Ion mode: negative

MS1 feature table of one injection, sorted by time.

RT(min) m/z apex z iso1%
0.06 173.872 1.4e1 - -
0.06 174.872 7.1e0 - -
0.10 263.866 1.1e1 - -
0.16 134.993 1.0e1 - -
0.19 134.983 6.6e0 - -
0.19 162.894 8.1e0 - -
0.20 173.873 1.9e1 - -
0.22 206.980 8.9e0 - -
0.23 134.866 8.1e0 - -
0.24 102.948 2.8e1 - -
0.24 190.929 1.6e1 - -
0.24 118.991 7.1e0 - -
0.25 137.009 5.0e1 - -
0.29 190.928 1.5e1 - -
0.31 173.874 1.6e1 - -
0.31 206.971 1.3e1 - -
0.31 134.986 1.0e1 - -
0.35 146.937 1.9e1 - -
0.35 100.929 6.3e0 - -
0.35 352.856 6.1e0 - -
0.36 206.975 1.2e1 - -
0.36 174.867 6.1e0 - -
0.37 183.016 1.3e1 - -
0.39 162.980 9.1e0 - -
0.39 103.923 8.4e0 - -
0.39 147.892 7.1e0 - -
0.43 134.990 1.0e1 - -
0.43 118.988 7.1e0 - -
0.49 134.986 9.1e0 - -
0.51 103.917 1.4e1 - -
0.52 173.872 1.7e1 - -
0.52 137.007 4.4e1 - -
0.53 116.929 3.3e1 - -
0.54 100.929 6.1e0 - -
0.56 229.016 7.1e0 - -
0.57 103.920 1.3e1 - -
0.60 173.869 1.9e1 - -
0.61 146.939 1.6e1 - -
0.61 134.987 7.1e0 - -
0.62 145.931 7.7e0 - -
